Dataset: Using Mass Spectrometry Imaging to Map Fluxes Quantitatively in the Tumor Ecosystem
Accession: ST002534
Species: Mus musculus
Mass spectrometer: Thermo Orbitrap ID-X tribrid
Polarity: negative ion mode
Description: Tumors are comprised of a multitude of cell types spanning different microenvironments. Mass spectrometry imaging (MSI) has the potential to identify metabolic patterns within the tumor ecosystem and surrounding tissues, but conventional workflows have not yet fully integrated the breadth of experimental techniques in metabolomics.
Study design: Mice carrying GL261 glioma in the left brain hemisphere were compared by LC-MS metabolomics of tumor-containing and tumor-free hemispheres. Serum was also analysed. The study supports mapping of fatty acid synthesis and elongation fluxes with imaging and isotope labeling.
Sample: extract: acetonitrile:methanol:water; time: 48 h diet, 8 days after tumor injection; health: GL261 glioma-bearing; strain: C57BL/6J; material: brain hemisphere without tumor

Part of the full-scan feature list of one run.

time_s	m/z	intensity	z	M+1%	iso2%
40	888.623	1.2e6	1	43	19
40	806.545	5.0e5	1	38	-
40	92.726	4.6e5	-	-	-
40	838.560	4.2e5	-	-	-
40	749.493	3.8e5	2	59	-
40	748.485	2.9e5	-	-	-
40	473.283	2.0e5	-	-	-
40	760.987	1.9e5	2	125	-
40	736.486	1.8e5	-	-	-
40	737.996	1.8e5	2	120	-
40	92.837	1.7e5	-	-	-
40	886.607	1.7e5	-	-	-
40	772.988	1.6e5	-	-	-
40	821.545	1.5e5	1	74	-
40	800.543	1.2e5	-	-	-
40	724.987	1.2e5	-	-	-
40	392.761	1.1e5	-	-	-
40	739.505	1.0e5	2	57	-
40	871.522	9.3e4	-	-	-
40	803.554	7.8e4	-	-	-
40	797.532	7.6e4	-	-	-
40	404.760	7.2e4	-	-	-
40	673.481	5.4e4	-	-	-
42	834.528	1.3e7	1	52	19
42	416.761	2.3e6	2	56	-
42	303.228	2.1e6	1	22	-
42	885.548	1.6e6	1	59	-
42	283.260	1.3e6	1	9	4
42	788.544	1.1e6	1	47	-
42	888.559	1.1e6	1	42	-
42	281.244	5.9e5	1	19	19
42	786.528	5.7e5	1	52	-
42	810.528	4.4e5	1	47	26
42	331.264	4.3e5	-	-	-
42	840.548	3.1e5	-	-	-
42	173.496	2.8e5	-	-	-
42	309.280	2.7e5	1	18	-
42	393.768	2.4e5	2	46	-
42	329.269	2.3e5	-	-	-
42	325.184	2.1e5	1	17	-
42	857.518	2.0e5	-	-	-
42	296.308	2.0e5	-	-	-
42	294.301	2.0e5	-	-	-
42	76.970	1.9e5	-	-	-
42	332.267	1.7e5	-	-	-
42	747.516	1.7e5	1	59	-
42	311.169	1.6e5	1	19	-
42	753.538	1.4e5	-	-	-
42	832.512	1.4e5	-	-	-
42	329.248	1.2e5	-	-	-
42	465.304	1.2e5	-	-	-
42	339.200	1.1e5	-	-	-
42	311.286	1.1e5	-	-	-
42	92.727	9.8e4	-	-	-
42	256.232	9.1e4	-	-	-
42	349.238	9.0e4	-	-	-
42	92.838	8.9e4	-	-	-
42	75.808	8.9e4	-	-	-
42	842.555	8.1e4	-	-	-
42	297.153	7.6e4	-	-	-
42	459.294	7.2e4	-	-	-
42	265.148	5.6e4	-	-	-
42	103.039	4.2e4	-	-	-
42	311.295	4.0e4	-	-	-
42	337.311	4.0e4	-	-	-
43	303.233	2.9e7	1	21	6
43	283.264	1.7e7	1	21	10
43	281.249	8.4e6	1	22	10
43	327.233	5.4e6	1	23	4
43	313.238	9.4e5	1	16	-
43	279.233	8.0e5	1	20	25
43	267.273	7.0e5	-	-	-
43	265.267	6.5e5	-	-	-
43	221.155	5.0e5	-	-	-
43	263.260	4.9e5	-	-	-
43	269.280	4.6e5	-	-	-
43	264.263	4.0e5	-	-	-
43	295.305	2.7e5	-	-	-
43	297.311	2.7e5	-	-	-
43	255.227	2.3e5	-	-	-
43	262.257	2.3e5	-	-	-
43	299.318	2.1e5	-	-	-
43	271.287	2.1e5	-	-	-
43	305.248	2.0e5	1	34	53
43	199.170	1.9e5	-	-	-
43	173.494	1.8e5	-	-	-
43	293.298	1.8e5	-	-	-
43	269.249	1.7e5	-	-	-
43	270.284	1.5e5	-	-	-
43	333.271	1.4e5	-	-	-
43	292.295	1.3e5	-	-	-
43	291.291	1.3e5	-	-	-
43	307.255	1.3e5	-	-	-
43	298.315	1.2e5	-	-	-
43	301.238	1.2e5	-	-	-
43	284.258	1.1e5	-	-	-
43	301.217	1.0e5	-	-	-
43	293.289	8.7e4	-	-	-
43	290.288	8.5e4	-	-	-
43	289.285	8.4e4	-	-	-
43	291.282	7.7e4	-	-	-
43	307.264	7.4e4	-	-	-
43	295.296	7.3e4	-	-	-
43	301.325	6.9e4	-	-	-
43	239.068	6.2e4	-	-	-
43	296.299	5.3e4	-	-	-
43	297.303	5.3e4	-	-	-
43	70.816	4.9e4	-	-	-
43	290.279	4.2e4	-	-	-
43	309.271	4.0e4	-	-	-
43	297.243	3.8e4	-	-	-
45	255.233	1.0e7	1	16	2
45	293.176	8.3e6	1	17	1
45	236.106	1.1e6	1	12	-
45	253.218	6.0e5	1	12	13
45	266.270	4.0e5	-	-	-
45	239.129	3.9e5	1	13	-
45	227.202	3.1e5	-	-	-
45	268.277	3.1e5	-	-	-
45	261.253	2.4e5	-	-	-
45	220.147	1.9e5	1	12	-
45	195.139	1.8e5	1	16	-
45	248.080	1.7e5	2	31	-
45	222.158	1.4e5	-	-	-
45	259.247	1.3e5	-	-	-
45	260.250	1.1e5	-	-	-
45	309.171	1.1e5	-	-	-
45	283.276	6.9e4	-	-	-
45	258.243	5.6e4	-	-	-
45	225.186	5.1e4	-	-	-
45	292.285	4.3e4	-	-	-
47	199.170	6.6e5	1	8	-
47	281.245	2.8e5	-	-	-
47	213.186	2.7e5	1	13	-
47	185.155	1.6e5	-	-	-
47	241.217	1.1e5	-	-	-
47	762.507	9.6e4	1	39	-
47	171.137	9.2e4	-	-	-
47	765.521	6.3e4	-	-	-
47	255.242	5.4e4	-	-	-
48	157.123	8.1e6	-	-	-
48	790.542	3.1e5	1	52	-
48	746.513	2.1e5	-	-	-
48	766.539	2.1e5	1	46	18
48	775.547	1.2e5	1	35	-
48	794.553	9.7e4	1	50	-
48	750.544	8.9e4	1	51	-
48	285.223	8.8e4	1	25	-
48	772.527	8.6e4	-	-	-
48	568.268	7.7e4	1	27	-
48	169.123	6.9e4	-	-	-
48	722.513	6.8e4	-	-	-
48	848.600	5.4e4	1	71	-
48	171.102	5.1e4	-	-	-
48	870.586	4.9e4	1	64	22
48	619.288	4.5e4	-	-	-
48	726.544	4.5e4	-	-	-
48	183.139	4.0e4	-	-	-
48	749.528	3.9e4	-	-	-
50	820.571	2.7e5	1	55	19
50	774.542	1.2e5	-	-	-
50	157.119	5.5e4	-	-	-
50	177.092	5.2e4	-	-	-
50	129.091	4.4e4	-	-	-
50	157.129	4.3e4	-	-	-
50	89.024	3.9e4	-	-	-
50	203.129	3.8e4	-	-	-
50	843.557	3.8e4	-	-	-
52	163.076	8.8e4	-	-	-
52	205.160	8.1e4	1	17	-
52	141.092	6.9e4	-	-	-
52	185.118	6.3e4	-	-	-
52	823.580	5.4e4	1	64	-
53	103.040	5.3e5	-	-	-
53	129.092	2.6e5	1	5	-
53	91.022	2.0e5	-	-	-
53	242.176	1.3e5	-	-	-
53	143.106	9.5e4	-	-	-
53	145.087	9.0e4	-	-	-
53	112.985	6.3e4	-	-	-
53	157.087	4.9e4	-	-	-
53	175.098	4.1e4	-	-	-
53	183.103	4.1e4	-	-	-
53	172.106	4.0e4	-	-	-
55	173.118	9.2e4	-	-	-
55	187.096	7.0e4	1	10	-
57	76.970	2.1e5	-	-	-
57	112.986	1.4e5	-	-	-
57	834.530	9.4e4	1	54	-
57	821.575	5.9e4	-	-	-
57	227.129	5.7e4	-	-	-
57	243.045	5.5e4	-	-	-
57	189.113	5.3e4	-	-	-
58	103.040	5.5e5	1	4	-
58	91.022	2.1e5	1	3	-
58	556.325	1.1e5	1	24	-
58	188.101	9.4e4	-	-	-
58	482.255	5.1e4	2	53	-
58	524.279	5.1e4	1	38	-
58	582.341	4.6e4	1	29	-
60	94.981	4.4e5	-	-	-
62	143.071	1.4e5	-	-	-
63	185.082	5.2e4	-	-	-
65	89.024	1.1e5	-	-	-
65	114.936	5.3e4	-	-	-
67	90.028	1.7e5	-	-	-
76	75.008	8.0e4	1	5	6
82	75.009	5.2e5	1	3	1
83	89.024	3.6e5	-	-	-
85	92.034	9.9e5	-	-	-
85	75.009	5.5e5	-	-	-
85	94.981	4.3e5	-	-	-
85	76.970	1.4e5	-	-	-
89	91.022	1.1e5	-	-	-
91	94.981	4.3e5	1	0	3
91	75.009	3.2e5	-	-	-
91	103.040	9.2e4	-	-	-
91	115.004	6.8e4	1	4	-
91	116.928	6.3e4	-	-	-
93	89.024	4.7e5	-	-	-
95	91.031	1.9e5	-	-	-
97	92.034	1.2e6	-	-	-
97	89.024	5.2e5	-	-	-
97	92.034	1.6e5	-	-	-
98	91.031	2.0e5	-	-	-
100	76.970	1.5e5	-	-	-
102	112.985	7.1e4	-	-	-
104	116.928	1.9e5	-	-	-
106	92.034	1.5e6	-	-	-
106	91.031	2.4e5	-	-	-
108	99.926	4.0e4	-	-	-
110	91.031	2.7e5	-	-	-
111	103.040	1.5e5	-	-	-
111	219.015	6.7e4	-	-	-
111	771.930	6.4e4	-	-	-
111	205.035	5.2e4	-	-	-
115	89.024	1.0e6	-	-	-
115	89.024	1.4e5	-	-	-
115	193.061	4.2e4	-	-	-
117	92.034	3.3e6	-	-	-
117	218.103	3.6e5	1	7	1
119	91.031	6.2e5	-	-	-
119	90.028	5.4e5	1	1	-
122	92.034	4.5e6	-	-	-
122	92.033	5.8e5	-	-	-
128	76.970	1.2e5	-	-	-
129	90.028	1.0e6	1	1	1
129	193.062	3.0e5	-	-	-
129	190.052	2.5e5	-	-	-
129	191.055	7.5e4	-	-	-
131	92.034	7.3e6	1	0	1
131	89.024	2.5e6	-	-	-
131	91.031	1.2e6	-	-	-
131	89.024	3.6e5	-	-	-
131	91.030	1.6e5	-	-	-
131	192.059	7.0e4	-	-	-
131	192.066	4.4e4	-	-	-
133	103.040	1.3e5	1	4	-
135	89.024	1.9e6	-	-	-
135	181.050	8.3e4	1	6	-
137	94.980	3.8e5	-	-	-
140	90.028	2.1e5	-	-	-
140	76.970	1.7e5	-	-	-
142	103.040	2.3e5	-	-	-
142	134.047	2.0e5	1	6	2
142	91.022	9.7e4	-	-	-
144	152.002	2.6e5	1	4	5
146	94.981	5.6e5	-	-	-
151	152.002	5.1e5	1	3	3
151	136.054	1.4e5	-	-	-
151	137.057	8.8e4	-	-	-
153	89.024	2.7e5	-	-	-
153	76.970	2.2e5	-	-	-
153	134.044	7.1e4	-	-	-
155	92.034	5.7e5	-	-	-
157	107.036	1.3e5	1	11	6
157	91.022	1.2e5	-	-	-
159	134.047	3.8e6	1	14	8
159	138.060	8.0e4	1	15	-
159	135.044	6.3e4	1	14	7
159	538.205	5.6e4	1	43	19
159	92.025	4.5e4	1	9	4
160	134.045	5.2e5	1	13	2
160	137.057	2.0e5	1	5	9
160	266.090	6.1e4	1	11	6
160	533.188	5.5e4	1	26	19
162	129.019	6.5e4	1	6	1
164	92.034	3.8e5	-	-	-
164	94.980	9.3e4	-	-	-
166	103.040	2.6e5	1	4	-
166	76.970	2.3e5	-	-	-
166	89.024	1.7e5	-	-	-
166	79.957	6.9e4	-	-	-
166	91.031	6.6e4	-	-	-
166	191.020	5.0e4	-	-	-
167	94.981	6.2e5	-	-	-
167	91.022	1.4e5	-	-	-
171	124.991	6.0e5	1	2	4
171	79.957	1.3e5	-	-	-
171	112.051	3.9e4	1	5	-
171	131.045	3.8e4	-	-	-
173	128.035	5.0e4	1	16	27
175	129.019	5.6e4	-	-	-
177	133.052	7.3e4	-	-	-
177	201.113	4.9e4	1	9	-
179	94.981	6.2e5	-	-	-
179	128.035	4.9e4	-	-	-
180	132.049	5.0e4	1	17	-
184	103.040	2.6e5	-	-	-
186	111.020	2.4e5	-	-	-
188	103.040	2.7e5	1	4	-
188	75.009	2.3e5	1	3	-
188	94.980	9.7e4	-	-	-
188	114.030	7.2e4	1	15	-
192	243.062	1.9e5	1	7	2
192	251.089	4.0e4	-	-	-
194	75.009	3.4e5	1	2	1
194	111.020	3.2e5	1	12	15
194	114.030	9.5e4	1	11	-
194	115.033	8.5e4	-	-	-
194	75.008	5.0e4	-	-	-
194	127.076	4.3e4	1	6	-
196	92.034	1.8e5	-	-	-
196	171.066	1.5e5	1	6	-
197	135.031	5.9e5	1	13	10
197	76.970	2.1e5	-	-	-
199	78.919	1.2e5	-	-	-
199	92.025	1.0e5	1	12	6
201	91.022	1.4e5	1	9	9
205	80.917	1.3e5	-	-	-
207	76.970	1.9e5	-	-	-
209	116.928	5.0e4	-	-	-
211	94.981	6.6e5	1	0	1
211	255.233	5.3e4	1	16	-
214	164.071	1.4e5	1	11	-
220	103.040	3.2e5	-	-	-
224	91.022	1.3e5	-	-	-
224	194.906	5.6e4	-	-	-
226	116.928	7.4e4	-	-	-
226	166.054	5.9e4	-	-	-
228	254.016	8.0e4	-	-	-
228	191.020	3.8e4	-	-	-
230	151.026	8.3e4	1	7	22
232	708.348	2.0e5	3	108	-
232	152.996	4.0e4	1	4	11
236	92.034	1.2e5	-	-	-
237	151.026	2.1e5	1	17	9
239	130.087	1.0e5	1	5	-
243	103.040	3.1e5	-	-	-
243	134.895	1.8e5	-	-	-
245	130.087	2.0e5	1	6	-
245	89.024	9.7e4	-	-	-
247	103.040	3.1e5	-	-	-
247	91.022	1.3e5	1	8	-
247	152.996	5.9e4	1	6	-
247	78.959	4.3e4	-	-	-
250	267.074	1.6e6	1	15	10
250	272.090	9.3e5	1	24	19
250	134.895	2.4e5	-	-	-
250	271.087	2.0e5	-	-	-
250	270.084	1.7e5	-	-	-
250	303.050	1.0e5	1	15	27
250	89.024	9.4e4	-	-	-
250	275.100	9.1e4	-	-	-
250	136.892	8.0e4	-	-	-
250	135.031	7.7e4	-	-	-
250	308.067	6.0e4	1	21	27
254	208.986	7.9e4	1	7	30
254	226.013	4.3e4	1	8	35
255	226.997	1.1e6	1	8	32
255	233.017	1.1e5	-	-	-
255	129.019	8.9e4	-	-	-
255	173.009	7.0e4	1	7	-
255	96.970	4.6e4	-	-	-
257	139.043	1.6e5	-	-	-
257	226.993	8.4e4	1	6	15
257	99.009	4.6e4	-	-	-
259	134.895	2.4e5	-	-	-
259	135.030	4.1e4	-	-	-
261	191.020	4.8e4	-	-	-
267	94.981	6.1e5	-	-	-
267	92.035	1.2e5	-	-	-
267	129.019	9.6e4	1	5	2
268	103.040	2.8e5	-	-	-
268	91.022	1.3e5	-	-	-
268	254.016	1.3e5	1	6	-
268	179.056	5.2e4	1	7	-
270	147.030	4.4e4	-	-	-
272	154.947	3.8e4	-	-	-
274	172.958	4.1e4	-	-	-
276	94.981	6.6e5	-	-	-
276	103.040	2.9e5	1	4	-
278	76.970	2.0e5	-	-	-
278	91.022	1.4e5	-	-	-
278	89.024	8.7e4	-	-	-
278	242.078	5.4e4	1	7	-
278	135.029	3.9e4	-	-	-
280	203.083	1.7e5	1	10	-
284	135.030	1.7e5	1	5	1
284	92.034	9.9e4	-	-	-
